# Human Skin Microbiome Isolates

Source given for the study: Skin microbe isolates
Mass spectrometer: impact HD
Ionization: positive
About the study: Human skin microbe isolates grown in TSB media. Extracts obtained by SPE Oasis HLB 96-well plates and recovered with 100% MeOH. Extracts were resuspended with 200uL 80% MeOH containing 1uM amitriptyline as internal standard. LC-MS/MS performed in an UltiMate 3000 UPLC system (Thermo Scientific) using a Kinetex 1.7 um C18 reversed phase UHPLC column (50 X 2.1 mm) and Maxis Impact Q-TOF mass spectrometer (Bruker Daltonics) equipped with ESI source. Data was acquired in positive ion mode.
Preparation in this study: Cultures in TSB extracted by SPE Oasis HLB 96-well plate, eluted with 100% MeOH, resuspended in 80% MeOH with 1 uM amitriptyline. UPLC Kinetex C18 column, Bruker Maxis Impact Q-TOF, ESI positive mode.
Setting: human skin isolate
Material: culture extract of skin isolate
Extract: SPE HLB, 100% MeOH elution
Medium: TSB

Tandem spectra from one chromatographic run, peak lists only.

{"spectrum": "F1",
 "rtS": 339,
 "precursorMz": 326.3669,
 "ions": [[76.9684,25],[86.0603,24],[184.1854,67],[185.1405,23],[186.2003,284],[187.2044,47],[229.1373,22],[326.3672,999]]}

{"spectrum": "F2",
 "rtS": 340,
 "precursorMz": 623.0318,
 "ions": [[269.9213,66],[289.9299,83],[290.9148,44],[291.9258,47],[311.9363,43],[329.9474,42],[331.9437,158],[351.9500,96],[353.9466,53],[373.9557,49],[393.9628,260],[395.9585,50],[413.9706,153],[415.9664,140],[455.9821,216],[457.9785,73],[475.9897,243],[477.9850,416],[540.0039,999],[541.0073,89],[558.0145,359],[623.0318,760]]}

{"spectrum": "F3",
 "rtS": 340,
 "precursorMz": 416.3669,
 "ions": [[70.0266,19],[85.0657,22],[88.0408,86],[95.0503,17],[114.0610,102],[119.0585,10],[130.9740,11],[132.0736,922],[133.0759,65],[137.1057,12],[150.0867,81],[210.9448,11],[251.0336,26],[283.2419,15],[297.2646,15],[311.2822,999],[312.2868,272],[313.2915,25],[416.3659,172]]}

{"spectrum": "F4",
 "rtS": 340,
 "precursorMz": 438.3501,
 "ions": [[114.0608,37],[129.0744,34],[130.0378,33],[132.0727,855],[133.0764,86],[309.2689,41],[395.1597,52],[438.3490,999]]}

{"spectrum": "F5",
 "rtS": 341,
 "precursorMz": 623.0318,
 "ions": [[269.9226,47],[287.9341,48],[289.9290,76],[290.9137,49],[291.9245,44],[331.9429,131],[351.9490,78],[353.9447,40],[373.9557,40],[393.9634,213],[395.9575,51],[413.9705,141],[415.9671,120],[455.9831,220],[457.9778,66],[475.9889,235],[477.9843,361],[478.9814,40],[540.0034,999],[541.0063,109],[558.0147,305],[623.0314,855]]}

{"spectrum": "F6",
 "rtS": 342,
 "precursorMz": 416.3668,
 "ions": [[70.0267,18],[71.0468,11],[88.0402,23],[114.0607,107],[115.0594,21],[119.0554,34],[132.0733,839],[133.0751,66],[136.9042,12],[150.0862,73],[246.9747,10],[251.0287,29],[283.2503,23],[311.2825,999],[312.2855,305],[313.2901,31],[398.3548,16],[416.3657,227]]}

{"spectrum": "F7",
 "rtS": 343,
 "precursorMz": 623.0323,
 "ions": [[269.9221,48],[287.9327,38],[289.9287,62],[291.9259,42],[331.9426,99],[351.9517,79],[353.9482,37],[373.9555,46],[393.9630,189],[413.9693,128],[415.9659,123],[455.9818,173],[457.9774,57],[475.9889,195],[477.9846,335],[540.0038,999],[541.0065,90],[558.0139,321],[623.0318,855]]}

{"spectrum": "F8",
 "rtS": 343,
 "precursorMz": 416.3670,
 "ions": [[70.0267,29],[84.0455,20],[88.0413,51],[114.0606,95],[119.0546,28],[132.0735,706],[133.0761,92],[150.0868,73],[251.0336,21],[283.2463,11],[311.2824,999],[312.2856,237],[313.2914,35],[416.3657,159]]}

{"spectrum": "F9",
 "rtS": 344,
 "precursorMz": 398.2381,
 "ions": [[84.0441,53],[283.2512,107],[285.2333,80],[396.2294,67],[398.2387,999]]}

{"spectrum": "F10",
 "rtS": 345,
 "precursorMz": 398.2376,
 "ions": [[129.0738,206],[283.2487,145],[398.2396,999]]}

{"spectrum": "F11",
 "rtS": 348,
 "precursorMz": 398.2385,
 "ions": [[84.0465,189],[121.0728,128],[285.2303,137],[311.2816,999],[398.2377,918]]}

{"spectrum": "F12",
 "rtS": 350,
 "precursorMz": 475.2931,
 "ions": [[70.0261,39],[147.0896,26],[229.1395,55],[251.0305,941],[252.0342,197],[253.0405,40],[307.0968,999],[308.1010,206],[309.1047,34],[363.1625,706],[364.1636,270],[365.1604,28],[381.1707,24],[419.2263,68],[473.3253,24]]}

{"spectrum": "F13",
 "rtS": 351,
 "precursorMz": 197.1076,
 "ions": [[70.0271,421],[72.0433,155],[98.0266,290],[100.0420,50],[124.0824,358],[126.0493,76],[141.1116,201],[152.0825,122],[153.0404,175],[154.0477,999],[155.0543,68],[169.1106,189],[195.0935,50],[197.1068,410]]}

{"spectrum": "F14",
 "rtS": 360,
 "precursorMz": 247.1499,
 "ions": [[70.0274,121],[83.0248,89],[98.0276,63],[120.0502,292],[124.0574,999],[125.0402,51],[148.0593,201],[153.0400,48],[154.0483,91],[155.0468,55],[165.0875,119],[172.0886,65]]}

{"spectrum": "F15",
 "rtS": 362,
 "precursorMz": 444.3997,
 "ions": [[95.0518,18],[171.1151,39],[186.0928,14],[235.1102,14],[299.2468,21],[311.2829,999],[312.2858,282],[313.2868,29],[325.2986,122],[326.3017,37],[353.2498,15],[444.3960,41]]}

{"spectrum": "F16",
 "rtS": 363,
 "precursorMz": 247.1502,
 "ions": [[83.0247,66],[98.0273,83],[103.0230,87],[107.0273,68],[120.0496,190],[124.0575,999],[125.0402,59],[125.0586,96],[148.0605,410],[153.0383,50],[154.0473,223],[165.0924,62],[172.0901,59],[189.0885,56]]}

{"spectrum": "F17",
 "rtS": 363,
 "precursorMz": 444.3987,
 "ions": [[84.0448,17],[95.0510,24],[120.0542,20],[183.1233,18],[311.2826,999],[312.2849,328],[313.2919,21],[325.2977,88],[444.4021,127]]}

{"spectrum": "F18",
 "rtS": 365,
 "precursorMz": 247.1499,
 "ions": [[98.0277,94],[103.0219,67],[107.0281,181],[120.0497,242],[124.0571,999],[148.0596,205],[154.0480,128],[165.0866,53]]}

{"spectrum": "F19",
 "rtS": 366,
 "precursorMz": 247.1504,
 "ions": [[70.0279,78],[98.0260,54],[103.0209,65],[107.0294,71],[120.0518,170],[124.0579,999],[125.0455,40],[148.0616,206],[154.0472,246],[165.0882,96]]}

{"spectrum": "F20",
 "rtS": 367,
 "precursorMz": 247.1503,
 "ions": [[83.0266,52],[98.0266,134],[107.0285,89],[120.0514,296],[124.0574,999],[125.0608,95],[148.0603,148],[153.0760,41],[154.0469,289],[165.0889,84],[182.0829,45]]}

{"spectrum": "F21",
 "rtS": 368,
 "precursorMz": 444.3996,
 "ions": [[84.0436,75],[129.0738,56],[132.0748,139],[311.2824,999],[312.2886,186],[325.3069,46],[339.3166,111],[369.3293,46],[444.3983,102]]}

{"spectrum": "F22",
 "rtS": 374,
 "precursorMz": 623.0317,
 "ions": [[269.9233,43],[287.9326,47],[289.9298,69],[290.9124,43],[291.9251,42],[329.9486,40],[331.9420,120],[333.9384,43],[351.9501,79],[353.9451,38],[393.9625,219],[395.9593,40],[413.9705,147],[415.9657,135],[455.9831,182],[457.9788,64],[475.9895,212],[477.9856,383],[540.0040,999],[541.0052,92],[558.0148,318],[623.0309,816]]}

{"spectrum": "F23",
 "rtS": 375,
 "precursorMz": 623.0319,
 "ions": [[269.9225,47],[287.9336,52],[289.9306,78],[290.9133,53],[291.9262,46],[329.9494,49],[331.9426,153],[351.9510,98],[353.9462,53],[393.9630,254],[395.9612,46],[413.9699,171],[415.9665,134],[455.9820,232],[457.9784,61],[475.9895,257],[477.9854,454],[478.9836,44],[540.0045,999],[541.0073,91],[558.0151,336],[623.0317,844]]}

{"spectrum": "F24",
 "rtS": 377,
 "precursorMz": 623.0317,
 "ions": [[269.9220,51],[287.9332,50],[289.9294,87],[290.9128,46],[329.9462,47],[331.9429,145],[333.9393,45],[351.9503,105],[353.9464,46],[373.9568,47],[393.9630,218],[395.9558,43],[413.9706,144],[415.9650,151],[455.9829,209],[457.9780,60],[475.9885,204],[477.9854,403],[540.0035,999],[541.0063,91],[558.0146,361],[623.0320,780]]}

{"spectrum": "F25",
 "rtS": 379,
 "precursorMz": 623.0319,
 "ions": [[125.9622,48],[269.9239,49],[289.9310,67],[290.9146,47],[291.9257,46],[311.9354,46],[331.9430,146],[333.9388,46],[351.9506,100],[353.9478,46],[373.9557,51],[393.9621,247],[413.9706,144],[415.9663,151],[455.9832,219],[457.9781,64],[475.9904,234],[477.9849,384],[540.0035,999],[541.0071,92],[558.0159,319],[623.0314,863]]}

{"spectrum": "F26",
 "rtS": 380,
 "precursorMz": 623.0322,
 "ions": [[125.9628,44],[269.9219,49],[287.9336,43],[289.9312,78],[290.9131,56],[329.9469,50],[331.9430,155],[333.9387,50],[351.9495,102],[353.9459,59],[373.9570,46],[393.9634,239],[413.9702,168],[415.9662,142],[455.9828,212],[457.9780,67],[475.9900,248],[477.9853,396],[540.0039,999],[541.0046,81],[558.0161,332],[623.0321,817]]}

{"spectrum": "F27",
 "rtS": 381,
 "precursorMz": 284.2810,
 "ions": [[88.0396,62],[95.0521,52],[97.0688,133],[116.0738,62],[282.2078,64],[284.2810,999]]}

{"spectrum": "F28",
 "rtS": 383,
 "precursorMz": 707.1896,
 "ions": [[121.0701,83],[194.9783,76],[223.0513,40],[239.2215,51],[251.2219,56],[523.4661,49],[535.4729,63],[537.4855,113],[563.5021,999],[564.5056,512],[565.5104,60],[705.5152,54],[707.1923,617]]}

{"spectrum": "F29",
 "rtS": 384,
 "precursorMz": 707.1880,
 "ions": [[81.0325,55],[123.0863,60],[135.0904,83],[194.9787,49],[198.9519,53],[226.9328,48],[239.2157,58],[299.2429,49],[311.2820,57],[353.2538,61],[355.2766,53],[381.2850,65],[523.4745,75],[535.4689,75],[537.4872,72],[563.5020,999],[564.5082,535],[565.5070,132],[661.3659,54],[705.3345,51],[705.5118,71],[707.1826,370]]}

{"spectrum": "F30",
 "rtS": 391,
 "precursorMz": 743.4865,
 "ions": [[71.0476,20],[95.0497,32],[176.9657,25],[184.8645,20],[194.9815,999],[196.9848,26],[198.9554,42],[237.2044,31],[265.2364,43],[311.2423,26],[339.2802,27],[549.4850,159],[550.4951,41],[551.4942,71],[571.4754,54],[575.4363,23],[575.4983,215],[576.5029,60],[622.0318,20],[740.4575,118],[741.4855,21],[743.4820,123]]}

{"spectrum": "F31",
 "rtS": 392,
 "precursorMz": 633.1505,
 "ions": [[223.0458,25],[225.0381,30],[227.0235,21],[269.9635,10],[283.0388,12],[284.9966,37],[285.9995,9],[286.9933,27],[299.0480,26],[300.0570,14],[301.0444,16],[343.0049,14],[355.0614,52],[356.0584,38],[357.0572,65],[358.0591,21],[359.0223,32],[360.0146,10],[361.0120,13],[373.0928,13],[631.4637,14],[633.1504,999]]}

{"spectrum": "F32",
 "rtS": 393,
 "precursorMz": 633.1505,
 "ions": [[73.0089,13],[223.0458,37],[224.0456,24],[225.0419,33],[266.9846,14],[281.0375,17],[283.0363,17],[284.9949,48],[285.9962,18],[286.9967,36],[299.0489,37],[300.0502,29],[301.0453,32],[355.0613,48],[356.0598,51],[357.0588,86],[358.0565,24],[360.0204,16],[361.0209,16],[373.0856,13],[431.0772,13],[633.1501,999]]}

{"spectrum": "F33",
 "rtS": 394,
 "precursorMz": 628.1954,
 "ions": [[73.0102,71],[207.0131,75],[223.0448,520],[224.0459,99],[225.0242,300],[266.9845,143],[281.0374,151],[284.9963,430],[285.9999,89],[286.9939,67],[299.0502,543],[300.0477,117],[301.0480,105],[303.0049,66],[355.0602,999],[356.0606,407],[357.0590,243],[359.0172,281],[360.0193,91],[371.0886,134],[429.0793,93],[625.0328,91]]}

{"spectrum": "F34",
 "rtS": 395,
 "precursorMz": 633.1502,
 "ions": [[223.0446,70],[224.0465,25],[225.0405,52],[227.0225,24],[268.9763,20],[283.0366,16],[284.9961,53],[285.9912,22],[286.9932,47],[299.0475,50],[300.0481,38],[301.0465,65],[343.0045,18],[355.0600,89],[356.0599,91],[357.0583,106],[358.0562,39],[361.0140,41],[373.0876,18],[430.0816,17],[431.0811,19],[633.1503,999]]}

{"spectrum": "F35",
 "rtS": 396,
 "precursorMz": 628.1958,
 "ions": [[223.0454,402],[224.0472,142],[225.0255,266],[266.9841,121],[267.9858,79],[281.0383,147],[284.9962,469],[285.9925,85],[286.9953,103],[297.0730,77],[299.0489,482],[300.0496,145],[301.0457,95],[355.0609,999],[356.0597,420],[357.0602,205],[359.0190,228],[360.0220,82],[371.0934,131],[373.0816,73],[429.0856,92],[625.0352,112]]}

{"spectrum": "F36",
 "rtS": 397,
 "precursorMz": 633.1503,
 "ions": [[73.0107,37],[194.9828,57],[211.1242,35],[223.0446,74],[223.0996,42],[225.0553,46],[284.9971,39],[286.0033,36],[286.9943,67],[300.0514,50],[301.0503,38],[355.0565,39],[356.0574,80],[357.0583,137],[362.0155,36],[630.5421,57],[633.1488,999]]}

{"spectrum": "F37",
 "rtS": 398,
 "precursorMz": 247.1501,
 "ions": [[70.0257,32],[83.0250,34],[91.0212,26],[98.0262,61],[107.0280,168],[108.0318,46],[120.0510,190],[124.0573,999],[131.0204,27],[148.0605,274],[154.0468,107],[165.0897,78],[166.0876,25],[172.0898,29]]}

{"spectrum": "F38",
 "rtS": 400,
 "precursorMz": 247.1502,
 "ions": [[83.0234,26],[98.0255,79],[103.0221,27],[107.0285,95],[120.0510,170],[124.0575,999],[125.0578,62],[148.0610,290],[149.0617,30],[154.0488,115],[165.0877,82],[189.0919,46]]}

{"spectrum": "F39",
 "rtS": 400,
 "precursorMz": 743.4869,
 "ions": [[109.0702,23],[149.1065,14],[163.9836,14],[194.9820,999],[195.9823,30],[196.9870,18],[198.9554,31],[237.2019,16],[299.0457,15],[311.2436,21],[507.2580,14],[549.4856,136],[550.4908,62],[551.4977,52],[571.4670,29],[572.4708,18],[575.5026,241],[576.5056,64],[622.0374,28],[740.4491,28],[741.4672,16],[743.4838,140]]}

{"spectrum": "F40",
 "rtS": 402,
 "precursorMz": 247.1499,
 "ions": [[83.0255,38],[98.0246,105],[103.0222,31],[107.0290,87],[120.0505,140],[121.0537,33],[124.0573,999],[125.0595,39],[148.0602,306],[153.0380,43],[154.0486,120],[165.0892,134],[172.0845,28]]}

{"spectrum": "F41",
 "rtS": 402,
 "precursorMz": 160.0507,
 "ions": [[115.0233,227],[117.0274,123],[130.0361,999],[131.0413,140],[132.0513,326],[142.0392,54],[143.0457,226],[144.0326,56],[160.0519,490]]}

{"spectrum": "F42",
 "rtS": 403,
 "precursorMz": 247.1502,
 "ions": [[70.0266,24],[83.0235,67],[98.0268,84],[107.0281,87],[120.0505,143],[124.0576,999],[125.0577,28],[148.0599,246],[154.0473,162],[165.0907,85],[172.0877,23]]}

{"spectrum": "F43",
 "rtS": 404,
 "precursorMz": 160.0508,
 "ions": [[103.0219,120],[115.0234,203],[117.0275,143],[120.0240,49],[129.0293,43],[130.0362,999],[131.0414,118],[132.0521,266],[142.0363,77],[143.0452,420],[160.0511,422]]}

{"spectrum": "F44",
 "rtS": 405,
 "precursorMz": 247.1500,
 "ions": [[70.0265,21],[83.0246,23],[98.0268,39],[107.0295,20],[120.0503,157],[124.0578,999],[125.0592,21],[126.0470,22],[148.0599,337],[154.0482,115],[165.0900,62],[172.0911,39],[181.0764,26]]}

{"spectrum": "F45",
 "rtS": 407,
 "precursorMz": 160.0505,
 "ions": [[103.0226,42],[115.0236,220],[117.0264,135],[118.0312,49],[120.0255,55],[130.0364,999],[131.0421,114],[132.0512,214],[142.0371,72],[143.0472,155],[144.0507,30],[160.0506,323]]}

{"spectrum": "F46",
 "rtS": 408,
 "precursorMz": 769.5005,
 "ions": [[81.0331,20],[111.0880,17],[121.0720,16],[176.9707,41],[194.9818,999],[195.9872,26],[196.9838,19],[198.9524,59],[265.2403,19],[575.5040,157],[576.5109,70],[579.5345,21],[593.5446,82],[594.5524,129],[595.5572,44],[597.4807,85],[598.4835,25],[766.4678,36],[766.5141,35],[767.1587,18],[767.4839,28],[769.4996,144]]}

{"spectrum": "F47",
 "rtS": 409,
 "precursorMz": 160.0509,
 "ions": [[91.0193,44],[105.0377,66],[115.0216,226],[117.0268,152],[120.0244,57],[130.0368,999],[131.0440,120],[132.0529,292],[133.0547,45],[142.0388,77],[143.0440,197],[160.0512,230]]}

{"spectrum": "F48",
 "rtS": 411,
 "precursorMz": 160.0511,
 "ions": [[77.0033,34],[103.0240,38],[115.0226,182],[116.0196,36],[117.0287,112],[118.0330,49],[130.0364,999],[131.0428,87],[132.0521,268],[142.0371,62],[143.0458,296],[158.0388,30],[160.0494,407]]}

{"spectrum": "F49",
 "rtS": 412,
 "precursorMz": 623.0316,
 "ions": [[269.9227,51],[289.9297,65],[290.9140,46],[291.9257,40],[329.9466,41],[331.9428,121],[333.9395,42],[351.9514,87],[353.9457,50],[373.9555,49],[393.9622,212],[395.9584,46],[413.9711,149],[415.9661,141],[455.9818,201],[457.9785,67],[475.9886,225],[477.9854,389],[540.0038,999],[541.0050,91],[558.0149,324],[623.0319,927]]}

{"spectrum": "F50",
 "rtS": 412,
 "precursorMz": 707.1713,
 "ions": [[194.9815,24],[223.0443,43],[224.0480,32],[225.0378,32],[284.9955,39],[286.9934,33],[299.0510,39],[300.0471,37],[301.0473,44],[355.0626,67],[356.0614,71],[357.0581,103],[358.0577,24],[359.0172,40],[361.0154,58],[371.0911,27],[373.0898,38],[431.0803,38],[537.4836,57],[563.5001,110],[564.5021,64],[707.1704,999]]}

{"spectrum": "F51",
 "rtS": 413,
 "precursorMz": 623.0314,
 "ions": [[269.9225,42],[289.9290,77],[290.9138,45],[291.9250,39],[329.9482,40],[331.9427,142],[351.9492,94],[352.9352,39],[353.9469,55],[373.9566,45],[393.9625,232],[395.9595,43],[413.9711,163],[415.9655,146],[455.9829,208],[457.9784,74],[475.9886,220],[477.9850,391],[540.0040,999],[541.0053,93],[558.0150,351],[623.0317,803]]}

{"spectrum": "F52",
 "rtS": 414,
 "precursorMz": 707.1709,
 "ions": [[223.0432,67],[224.0441,24],[225.0279,34],[281.0378,25],[284.9958,39],[286.9928,35],[299.0495,67],[300.0508,36],[301.0467,57],[355.0600,79],[356.0599,94],[357.0578,122],[358.0601,32],[359.0170,45],[360.0187,41],[361.0200,65],[373.0910,33],[431.0816,36],[537.4866,34],[563.5039,78],[564.5140,27],[707.1700,999]]}

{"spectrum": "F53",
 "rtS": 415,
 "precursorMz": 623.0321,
 "ions": [[269.9219,42],[287.9333,37],[289.9297,70],[290.9135,45],[329.9473,42],[331.9435,129],[333.9387,39],[351.9502,90],[353.9448,48],[373.9548,41],[393.9624,228],[413.9706,148],[415.9657,142],[455.9829,175],[457.9785,67],[475.9895,217],[477.9853,371],[478.9832,37],[540.0039,999],[541.0054,88],[558.0156,319],[623.0317,779]]}

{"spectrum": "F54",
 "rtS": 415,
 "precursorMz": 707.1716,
 "ions": [[194.9803,27],[223.0438,60],[225.0235,38],[266.9828,23],[284.9939,34],[299.0497,64],[300.0494,29],[301.0450,55],[343.0074,41],[355.0607,96],[356.0637,84],[357.0583,110],[358.0596,36],[359.0191,49],[360.0170,37],[361.0161,64],[362.0215,23],[431.0814,30],[537.4891,61],[563.4996,79],[564.5062,39],[707.1702,999]]}

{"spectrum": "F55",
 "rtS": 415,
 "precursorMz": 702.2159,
 "ions": [[149.0179,99],[194.9817,99],[223.0445,588],[224.0479,107],[225.0246,168],[266.9826,92],[281.0371,186],[284.9946,310],[297.0706,97],[299.0494,506],[300.0490,107],[341.0075,145],[355.0604,999],[356.0635,442],[357.0584,171],[359.0185,456],[360.0200,154],[361.0166,128],[371.0912,220],[429.0829,190],[430.0844,90],[563.5032,174]]}

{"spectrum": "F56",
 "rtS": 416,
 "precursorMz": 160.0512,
 "ions": [[103.0215,48],[105.0406,45],[115.0227,295],[116.0229,56],[117.0266,167],[120.0275,59],[130.0361,999],[131.0424,135],[132.0526,291],[142.0395,81],[143.0466,388],[144.0464,44],[158.0335,40],[160.0500,397]]}

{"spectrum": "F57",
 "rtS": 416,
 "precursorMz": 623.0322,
 "ions": [[125.9618,47],[269.9233,53],[287.9341,48],[289.9304,73],[291.9257,51],[329.9475,51],[331.9431,126],[333.9385,50],[351.9505,111],[353.9454,56],[373.9561,46],[393.9634,294],[413.9707,183],[415.9666,152],[455.9835,199],[457.9803,66],[475.9901,251],[477.9854,405],[540.0043,999],[541.0070,96],[558.0148,324],[623.0325,812]]}

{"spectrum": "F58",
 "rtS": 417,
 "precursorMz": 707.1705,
 "ions": [[95.0528,30],[194.9812,35],[223.0453,56],[225.0275,55],[281.0401,32],[284.9964,35],[299.0472,52],[300.0469,42],[301.0467,47],[355.0598,82],[356.0603,67],[357.0562,128],[358.0578,46],[359.0154,41],[361.0176,63],[431.0818,36],[495.2599,36],[537.4815,103],[551.3236,35],[563.5040,241],[564.5046,115],[707.1700,999]]}

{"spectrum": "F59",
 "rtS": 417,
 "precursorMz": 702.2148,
 "ions": [[167.0312,162],[194.9815,307],[223.0460,337],[224.0467,154],[225.0244,195],[281.0376,161],[284.9956,368],[285.9980,133],[299.0491,488],[300.0482,229],[311.2807,124],[341.0070,145],[355.0605,999],[356.0621,302],[357.0587,175],[359.0187,391],[360.0190,115],[371.0920,169],[429.0796,121],[430.0855,123],[563.5007,521],[564.5016,151]]}

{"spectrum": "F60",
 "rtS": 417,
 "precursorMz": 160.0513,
 "ions": [[115.0231,356],[116.0191,43],[117.0264,227],[120.0262,76],[130.0368,999],[131.0410,50],[132.0519,254],[133.0566,64],[142.0397,93],[143.0452,365],[144.0482,49],[158.0369,59],[160.0508,470]]}

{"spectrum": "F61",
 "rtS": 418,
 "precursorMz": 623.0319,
 "ions": [[125.9628,47],[269.9230,54],[287.9340,45],[289.9297,74],[290.9147,51],[291.9262,48],[311.9348,43],[331.9429,131],[351.9508,95],[353.9469,55],[393.9634,253],[413.9699,163],[415.9664,136],[455.9833,220],[457.9797,67],[475.9899,228],[477.9851,388],[478.9852,47],[540.0040,999],[541.0074,103],[558.0157,330],[623.0319,815]]}

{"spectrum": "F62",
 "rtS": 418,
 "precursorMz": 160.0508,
 "ions": [[77.0010,36],[115.0231,262],[117.0260,132],[130.0364,999],[131.0424,218],[132.0527,280],[142.0381,104],[143.0469,362],[158.0349,53],[160.0514,596]]}

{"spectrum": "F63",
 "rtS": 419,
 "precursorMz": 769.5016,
 "ions": [[120.9350,29],[163.9836,75],[194.9822,999],[195.9848,32],[198.9524,31],[237.2029,17],[265.2365,19],[437.1930,23],[487.2422,18],[575.5054,110],[576.5095,93],[577.5024,18],[594.5502,48],[597.4860,74],[598.4882,28],[603.5311,29],[604.5388,21],[625.5198,56],[723.5022,22],[766.4724,55],[767.4830,30],[769.4978,182]]}
